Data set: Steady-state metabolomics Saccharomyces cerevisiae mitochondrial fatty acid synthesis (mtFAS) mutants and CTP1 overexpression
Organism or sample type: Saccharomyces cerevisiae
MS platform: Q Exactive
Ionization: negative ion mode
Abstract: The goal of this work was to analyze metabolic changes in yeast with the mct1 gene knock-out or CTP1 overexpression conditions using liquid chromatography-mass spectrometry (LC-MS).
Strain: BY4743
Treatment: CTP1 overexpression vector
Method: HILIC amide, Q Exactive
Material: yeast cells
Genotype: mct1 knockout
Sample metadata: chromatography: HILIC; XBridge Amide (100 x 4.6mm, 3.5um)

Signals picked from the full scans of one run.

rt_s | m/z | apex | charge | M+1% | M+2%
162 | 135.046 | 1.6e6 | - | - | -
162 | 82.041 | 4.4e6 | - | - | -
162 | 134.048 | 3.9e6 | - | - | -
162 | 165.056 | 3.6e6 | - | - | -
162 | 315.254 | 2.4e6 | - | - | -
162 | 580.326 | 2.0e6 | - | - | -
162 | 283.264 | 2.0e6 | - | - | -
162 | 280.095 | 1.5e6 | - | - | -
163 | 124.016 | 3.6e6 | - | - | -
163 | 101.000 | 2.6e6 | - | - | -
163 | 93.010 | 9.7e6 | - | - | -
163 | 108.021 | 6.7e6 | - | - | -
163 | 135.032 | 5.7e6 | - | - | -
163 | 97.005 | 3.8e6 | - | - | -
163 | 118.005 | 3.6e6 | - | - | -
163 | 174.042 | 3.4e6 | - | - | -
163 | 162.031 | 3.0e6 | - | - | -
163 | 102.010 | 2.8e6 | - | - | -
163 | 189.042 | 2.5e6 | - | - | -
163 | 177.042 | 2.4e6 | - | - | -
163 | 171.031 | 2.2e6 | - | - | -
163 | 198.042 | 2.2e6 | - | - | -
163 | 133.016 | 2.0e6 | - | - | -
163 | 165.042 | 2.0e6 | - | - | -
163 | 230.068 | 2.0e6 | - | - | -
163 | 136.016 | 2.0e6 | - | - | -
163 | 175.026 | 1.8e6 | - | - | -
163 | 156.032 | 1.8e6 | - | - | -
163 | 123.032 | 1.7e6 | - | - | -
163 | 216.053 | 1.7e6 | - | - | -
163 | 168.032 | 1.7e6 | - | - | -
163 | 163.026 | 1.6e6 | - | - | -
163 | 201.042 | 1.6e6 | - | - | -
163 | 183.042 | 1.6e6 | - | - | -
163 | 197.047 | 1.5e6 | - | - | -
163 | 162.042 | 1.5e6 | - | - | -
163 | 93.021 | 1.5e6 | - | - | -
163 | 94.981 | 2.0e6 | - | - | -
163 | 121.030 | 4.4e6 | - | - | -
163 | 291.100 | 1.5e6 | - | - | -
163 | 457.332 | 1.5e6 | - | - | -
164 | 131.072 | 6.1e6 | - | - | -
164 | 116.051 | 4.7e6 | - | - | -
164 | 134.048 | 4.4e6 | - | - | -
164 | 235.088 | 3.9e6 | - | - | -
164 | 126.002 | 2.8e6 | - | - | -
164 | 171.103 | 2.6e6 | - | - | -
164 | 135.971 | 2.5e6 | - | - | -
164 | 115.077 | 2.0e6 | - | - | -
164 | 113.061 | 2.0e6 | - | - | -
164 | 294.111 | 1.6e6 | - | - | -
164 | 318.122 | 1.5e6 | - | - | -
164 | 89.015 | 1.0e7 | - | - | -
164 | 149.047 | 8.7e6 | - | - | -
164 | 117.021 | 7.1e6 | - | - | -
164 | 121.028 | 3.9e6 | - | - | -
164 | 77.014 | 2.7e6 | - | - | -
164 | 90.013 | 2.3e6 | - | - | -
164 | 176.998 | 1.8e6 | - | - | -
164 | 167.037 | 1.7e6 | - | - | -
164 | 118.045 | 1.5e6 | - | - | -
164 | 121.005 | 1.5e6 | - | - | -
164 | 180.032 | 1.5e6 | - | - | -
164 | 106.046 | 4.4e6 | - | - | -
164 | 227.069 | 2.4e6 | - | - | -
164 | 277.095 | 1.6e6 | - | - | -
165 | 82.030 | 5.5e6 | - | - | -
166 | 101.025 | 4.4e6 | - | - | -
166 | 160.041 | 1.7e6 | - | - | -
166 | 113.025 | 1.6e6 | - | - | -
166 | 71.014 | 1.5e6 | - | - | -
166 | 340.140 | 8.2e6 | 1 | 19 | -
166 | 333.111 | 6.3e6 | 1 | 22 | 37
166 | 85.030 | 1.5e6 | - | - | -
167 | 150.068 | 7.4e6 | - | - | -
167 | 82.041 | 5.7e6 | - | - | -
167 | 82.030 | 5.6e6 | - | - | -
167 | 81.046 | 3.3e6 | - | - | -
167 | 97.005 | 2.7e6 | - | - | -
167 | 91.034 | 2.2e6 | - | - | -
167 | 135.040 | 1.5e6 | - | - | -
168 | 82.041 | 4.9e6 | - | - | -
168 | 151.099 | 2.0e6 | - | - | -
168 | 774.529 | 5.6e6 | 1 | 41 | 15
168 | 771.530 | 5.5e6 | 1 | 40 | -
168 | 357.156 | 4.2e6 | 1 | 25 | -
168 | 277.123 | 3.7e6 | - | - | -
168 | 788.545 | 3.6e6 | 1 | 51 | -
168 | 528.287 | 3.0e6 | - | - | -
168 | 253.217 | 2.1e6 | - | - | -
169 | 136.892 | 5.1e6 | - | - | -
169 | 144.046 | 3.8e6 | - | - | -
169 | 122.025 | 3.2e6 | - | - | -
169 | 135.971 | 2.6e6 | - | - | -
169 | 113.061 | 1.8e6 | - | - | -
170 | 82.030 | 7.2e6 | - | - | -
170 | 202.110 | 1.6e6 | - | - | -
170 | 82.041 | 5.6e6 | - | - | -
170 | 686.477 | 2.1e6 | 1 | 41 | -
171 | 121.028 | 2.8e6 | - | - | -
172 | 134.895 | 5.2e6 | - | - | -
172 | 81.046 | 3.7e6 | - | - | -
172 | 296.082 | 7.7e6 | 1 | 14 | -
172 | 342.088 | 3.2e6 | - | - | -
173 | 82.030 | 6.1e6 | - | - | -
173 | 120.021 | 7.4e6 | - | - | -
173 | 117.021 | 5.5e6 | - | - | -
173 | 108.021 | 4.5e6 | - | - | -
173 | 99.020 | 4.4e6 | - | - | -
173 | 150.031 | 4.0e6 | - | - | -
173 | 132.021 | 3.9e6 | - | - | -
173 | 97.005 | 3.3e6 | - | - | -
173 | 145.016 | 2.8e6 | - | - | -
173 | 118.005 | 2.6e6 | - | - | -
173 | 119.049 | 2.1e6 | - | - | -
173 | 102.010 | 2.0e6 | - | - | -
173 | 171.031 | 2.0e6 | - | - | -
173 | 136.015 | 1.9e6 | - | - | -
173 | 156.032 | 1.6e6 | - | - | -
173 | 103.018 | 1.6e6 | - | - | -
173 | 185.071 | 1.5e6 | - | - | -
174 | 191.058 | 2.8e6 | - | - | -
174 | 197.058 | 2.1e6 | - | - | -
174 | 239.069 | 1.7e6 | - | - | -
174 | 130.029 | 1.6e6 | - | - | -
174 | 91.033 | 1.7e6 | - | - | -
175 | 82.030 | 5.5e6 | - | - | -
175 | 155.037 | 8.3e6 | - | - | -
175 | 159.031 | 6.2e6 | - | - | -
175 | 170.047 | 4.8e6 | - | - | -
175 | 141.021 | 4.7e6 | - | - | -
175 | 106.037 | 3.7e6 | - | - | -
175 | 132.040 | 2.8e6 | - | - | -
175 | 124.015 | 2.7e6 | - | - | -
175 | 198.042 | 1.9e6 | - | - | -
175 | 112.986 | 1.9e6 | - | - | -
176 | 121.030 | 3.0e6 | - | - | -
177 | 106.045 | 5.1e6 | - | - | -
177 | 110.073 | 1.8e6 | - | - | -
177 | 148.063 | 2.6e6 | - | - | -
177 | 253.121 | 1.6e6 | - | - | -
178 | 82.041 | 6.3e6 | - | - | -
178 | 177.042 | 2.0e6 | - | - | -
178 | 82.030 | 5.4e6 | - | - | -
178 | 106.045 | 4.8e6 | - | - | -
178 | 121.056 | 1.5e6 | - | - | -
178 | 539.319 | 5.2e6 | - | - | -
179 | 407.220 | 2.0e6 | - | - | -
181 | 82.041 | 5.4e6 | - | - | -
181 | 97.005 | 2.7e6 | - | - | -
181 | 82.030 | 5.3e6 | - | - | -
182 | 131.041 | 3.7e6 | - | - | -
182 | 131.045 | 3.6e6 | - | - | -
182 | 118.005 | 2.7e6 | - | - | -
182 | 132.040 | 2.6e6 | - | - | -
182 | 145.016 | 2.3e6 | - | - | -
182 | 203.058 | 2.1e6 | - | - | -
183 | 528.286 | 3.2e6 | - | - | -
183 | 82.041 | 5.0e6 | - | - | -
184 | 121.030 | 1.6e6 | - | - | -
184 | 82.041 | 6.0e6 | - | - | -
184 | 82.030 | 5.7e6 | - | - | -
184 | 117.021 | 4.8e6 | - | - | -
184 | 121.028 | 3.7e6 | - | - | -
184 | 118.005 | 3.1e6 | - | - | -
184 | 97.005 | 2.9e6 | - | - | -
184 | 131.041 | 2.9e6 | - | - | -
184 | 145.016 | 2.9e6 | - | - | -
184 | 102.010 | 2.6e6 | - | - | -
184 | 168.032 | 1.5e6 | - | - | -
184 | 221.058 | 1.5e6 | - | - | -
185 | 131.072 | 7.3e6 | - | - | -
185 | 112.986 | 1.8e6 | - | - | -
186 | 108.021 | 5.3e6 | - | - | -
186 | 124.016 | 2.4e6 | - | - | -
186 | 103.018 | 1.5e6 | - | - | -
186 | 82.041 | 6.3e6 | - | - | -
186 | 148.063 | 2.6e6 | - | - | -
186 | 106.046 | 1.6e6 | - | - | -
187 | 82.030 | 6.5e6 | - | - | -
187 | 106.045 | 3.4e6 | - | - | -
187 | 91.034 | 2.4e6 | - | - | -
187 | 536.319 | 4.7e6 | 1 | 16 | -
187 | 336.045 | 2.5e6 | - | - | -
188 | 134.895 | 9.6e6 | - | - | -
188 | 136.892 | 3.4e6 | - | - | -
188 | 135.971 | 1.8e6 | - | - | -
189 | 116.051 | 3.6e6 | - | - | -
190 | 396.007 | 7.3e6 | - | - | -
190 | 110.044 | 1.8e6 | - | - | -
190 | 82.030 | 6.6e6 | - | - | -
190 | 82.041 | 5.4e6 | - | - | -
190 | 135.057 | 3.1e6 | - | - | -
190 | 133.060 | 2.8e6 | - | - | -
190 | 277.084 | 2.1e6 | - | - | -
191 | 152.047 | 2.6e6 | - | - | -
192 | 82.041 | 4.8e6 | - | - | -
192 | 580.326 | 5.3e6 | 1 | 31 | -
192 | 590.277 | 3.1e6 | - | - | -
192 | 528.286 | 2.7e6 | - | - | -
192 | 494.253 | 2.5e6 | - | - | -
192 | 275.069 | 2.9e6 | - | - | -
192 | 334.056 | 1.8e6 | - | - | -
192 | 126.002 | 1.5e6 | - | - | -
193 | 82.041 | 6.0e6 | - | - | -
193 | 82.030 | 5.5e6 | - | - | -
193 | 118.005 | 2.5e6 | - | - | -
193 | 102.010 | 2.0e6 | - | - | -
193 | 135.971 | 2.7e6 | - | - | -
193 | 94.981 | 8.0e6 | - | - | -
193 | 356.103 | 6.5e6 | 1 | 17 | -
193 | 96.964 | 1.8e6 | - | - | -
195 | 94.981 | 8.6e6 | - | - | -
195 | 134.895 | 8.2e6 | - | - | -
196 | 506.325 | 9.7e6 | 1 | 26 | -
196 | 339.088 | 9.6e6 | 1 | 15 | -
196 | 332.059 | 5.2e6 | - | - | -
196 | 569.274 | 5.1e6 | - | - | -
196 | 204.053 | 1.5e6 | - | - | -
196 | 135.045 | 3.0e6 | - | - | -
196 | 215.094 | 2.0e6 | - | - | -
196 | 232.084 | 1.6e6 | - | - | -
196 | 593.172 | 1.5e6 | - | - | -
196 | 82.030 | 5.3e6 | - | - | -
196 | 528.286 | 2.4e6 | - | - | -
196 | 129.046 | 2.1e6 | - | - | -
196 | 93.046 | 1.6e6 | - | - | -
196 | 94.030 | 1.5e6 | - | - | -
197 | 82.041 | 5.9e6 | - | - | -
197 | 138.068 | 4.4e6 | - | - | -
197 | 203.094 | 3.1e6 | - | - | -
197 | 226.110 | 2.0e6 | - | - | -
197 | 217.073 | 1.8e6 | - | - | -
197 | 149.083 | 1.6e6 | - | - | -
197 | 216.089 | 4.8e6 | 1 | 12 | -
197 | 580.326 | 4.1e6 | - | - | -
197 | 164.083 | 2.3e6 | - | - | -
197 | 298.078 | 2.1e6 | - | - | -
197 | 186.067 | 1.7e6 | - | - | -
197 | 571.289 | 3.1e6 | 1 | 32 | -
197 | 187.099 | 2.0e6 | - | - | -
197 | 151.052 | 2.1e6 | - | - | -
198 | 174.067 | 4.3e6 | - | - | -
198 | 204.089 | 3.4e6 | - | - | -
198 | 191.094 | 3.0e6 | - | - | -
198 | 176.083 | 2.9e6 | - | - | -
198 | 267.100 | 2.8e6 | - | - | -
198 | 214.110 | 2.7e6 | - | - | -
198 | 242.105 | 2.7e6 | - | - | -
198 | 257.116 | 2.4e6 | - | - | -
198 | 213.078 | 2.4e6 | - | - | -
198 | 147.057 | 2.3e6 | - | - | -
198 | 282.111 | 2.1e6 | - | - | -
198 | 122.073 | 1.9e6 | - | - | -
198 | 176.094 | 1.8e6 | - | - | -
198 | 199.099 | 1.8e6 | - | - | -
198 | 244.084 | 1.7e6 | - | - | -
198 | 312.077 | 1.7e6 | - | - | -
198 | 160.088 | 1.5e6 | - | - | -
198 | 188.083 | 1.5e6 | - | - | -
198 | 296.126 | 1.5e6 | - | - | -
198 | 120.021 | 7.3e6 | - | - | -
199 | 134.895 | 6.7e6 | - | - | -
199 | 141.021 | 4.3e6 | - | - | -
199 | 172.052 | 3.5e6 | - | - | -
200 | 165.078 | 2.9e6 | - | - | -
200 | 170.073 | 2.6e6 | - | - | -
200 | 166.062 | 2.2e6 | - | - | -
200 | 151.063 | 1.9e6 | - | - | -
200 | 123.057 | 9.2e6 | - | - | -
200 | 156.057 | 8.8e6 | - | - | -
200 | 187.063 | 7.8e6 | - | - | -
200 | 160.052 | 7.7e6 | - | - | -
200 | 185.083 | 7.7e6 | - | - | -
200 | 82.041 | 7.5e6 | - | - | -
200 | 82.030 | 7.3e6 | - | - | -
200 | 96.057 | 7.3e6 | - | - | -
200 | 189.078 | 7.1e6 | - | - | -
200 | 177.078 | 7.0e6 | 1 | 13 | -
200 | 95.025 | 7.0e6 | - | - | -
200 | 121.041 | 6.3e6 | - | - | -
200 | 158.073 | 5.1e6 | - | - | -
200 | 81.046 | 4.8e6 | - | - | -
200 | 119.062 | 4.6e6 | - | - | -
200 | 205.073 | 4.5e6 | - | - | -
200 | 201.078 | 4.5e6 | - | - | -
200 | 135.057 | 4.1e6 | - | - | -
200 | 134.073 | 4.1e6 | - | - | -
200 | 107.038 | 3.8e6 | - | - | -
200 | 137.036 | 3.3e6 | - | - | -
200 | 117.046 | 3.1e6 | - | - | -
200 | 106.045 | 2.8e6 | - | - | -
200 | 97.041 | 2.7e6 | - | - | -
200 | 178.062 | 2.3e6 | - | - | -
200 | 139.052 | 2.0e6 | - | - | -
200 | 149.036 | 1.8e6 | - | - | -
200 | 103.031 | 1.6e6 | - | - | -
200 | 193.073 | 1.6e6 | - | - | -
200 | 106.046 | 1.5e6 | - | - | -
200 | 269.116 | 1.8e6 | - | - | -
201 | 230.105 | 3.3e6 | - | - | -
201 | 219.089 | 1.6e6 | - | - | -
202 | 134.895 | 3.0e6 | - | - | -
202 | 218.105 | 2.2e6 | - | - | -
203 | 82.041 | 6.6e6 | - | - | -
203 | 129.034 | 1.9e6 | - | - | -
203 | 162.068 | 8.0e6 | - | - | -
203 | 110.036 | 6.0e6 | - | - | -
203 | 106.045 | 3.4e6 | - | - | -
203 | 121.028 | 3.0e6 | - | - | -
203 | 99.020 | 2.9e6 | - | - | -
203 | 125.036 | 2.5e6 | - | - | -
205 | 175.099 | 1.7e6 | - | - | -
205 | 123.068 | 1.5e6 | - | - | -
206 | 82.030 | 7.4e6 | - | - | -
206 | 82.041 | 6.9e6 | - | - | -
206 | 190.062 | 2.1e6 | - | - | -
206 | 97.005 | 1.9e6 | - | - | -
206 | 134.047 | 5.9e6 | - | - | -
207 | 81.046 | 5.5e6 | - | - | -
207 | 82.030 | 7.3e6 | - | - | -
207 | 121.028 | 3.8e6 | - | - | -
207 | 131.062 | 2.1e6 | - | - | -
207 | 145.060 | 1.6e6 | - | - | -
208 | 82.041 | 5.6e6 | - | - | -
208 | 82.030 | 5.5e6 | - | - | -
208 | 134.047 | 5.4e6 | - | - | -
209 | 136.892 | 5.1e6 | - | - | -
209 | 135.895 | 2.2e6 | - | - | -
209 | 82.041 | 5.3e6 | - | - | -
210 | 106.045 | 4.4e6 | - | - | -
210 | 106.038 | 2.7e6 | - | - | -
210 | 106.036 | 1.7e6 | - | - | -
211 | 82.030 | 6.2e6 | - | - | -
211 | 161.084 | 7.1e6 | 1 | 11 | -
211 | 151.063 | 1.6e6 | - | - | -
211 | 134.047 | 3.3e6 | - | - | -
212 | 180.078 | 1.5e6 | - | - | -
213 | 108.057 | 5.3e6 | - | - | -
213 | 82.030 | 7.0e6 | - | - | -
213 | 110.036 | 5.8e6 | - | - | -
213 | 188.094 | 4.2e6 | - | - | -
213 | 81.046 | 3.6e6 | - | - | -
213 | 121.056 | 1.8e6 | - | - | -
215 | 134.895 | 7.7e6 | - | - | -
215 | 173.047 | 9.0e6 | - | - | -
215 | 119.025 | 7.7e6 | - | - | -
215 | 149.047 | 7.7e6 | - | - | -
215 | 120.021 | 7.6e6 | - | - | -
215 | 155.037 | 7.4e6 | - | - | -
215 | 147.031 | 7.1e6 | - | - | -
215 | 82.041 | 6.5e6 | - | - | -
215 | 158.047 | 6.4e6 | 1 | 10 | -
215 | 143.037 | 6.3e6 | - | - | -
215 | 82.030 | 6.0e6 | - | - | -
215 | 170.047 | 5.7e6 | - | - | -
215 | 182.047 | 5.5e6 | - | - | -
215 | 214.074 | 5.2e6 | 1 | 11 | -
215 | 108.021 | 4.3e6 | - | - | -
215 | 121.028 | 4.1e6 | - | - | -
215 | 132.021 | 4.0e6 | - | - | -
215 | 135.032 | 4.0e6 | - | - | -
215 | 111.020 | 3.5e6 | - | - | -
215 | 199.063 | 3.4e6 | - | - | -
215 | 243.100 | 3.2e6 | - | - | -
215 | 176.047 | 2.8e6 | - | - | -
215 | 226.074 | 2.8e6 | - | - | -
215 | 146.047 | 2.7e6 | - | - | -
215 | 186.042 | 2.1e6 | - | - | -
215 | 151.063 | 2.0e6 | - | - | -
215 | 171.031 | 1.9e6 | - | - | -
215 | 174.042 | 1.9e6 | - | - | -
215 | 198.042 | 1.9e6 | - | - | -
215 | 189.042 | 1.8e6 | - | - | -
215 | 173.066 | 1.7e6 | - | - | -
215 | 156.032 | 1.5e6 | - | - | -
215 | 154.041 | 1.5e6 | - | - | -
216 | 82.030 | 6.8e6 | - | - | -
216 | 82.041 | 5.7e6 | - | - | -
216 | 164.047 | 3.8e6 | - | - | -
216 | 99.020 | 3.4e6 | - | - | -
216 | 94.041 | 2.2e6 | - | - | -
216 | 133.056 | 1.7e6 | - | - | -
216 | 89.015 | 9.4e6 | 1 | 7 | -
216 | 142.041 | 5.8e6 | - | - | -
216 | 117.021 | 5.4e6 | - | - | -
216 | 115.031 | 5.0e6 | - | - | -
216 | 141.021 | 4.4e6 | - | - | -
216 | 158.036 | 4.3e6 | - | - | -
216 | 81.046 | 4.0e6 | - | - | -
216 | 97.005 | 2.5e6 | - | - | -
216 | 119.049 | 2.3e6 | - | - | -
216 | 129.034 | 2.1e6 | - | - | -
216 | 77.014 | 2.1e6 | - | - | -
216 | 185.071 | 1.6e6 | - | - | -
216 | 136.016 | 1.5e6 | - | - | -
216 | 123.032 | 1.5e6 | - | - | -
216 | 124.015 | 3.1e6 | - | - | -
216 | 145.016 | 2.9e6 | - | - | -
216 | 133.016 | 2.1e6 | - | - | -
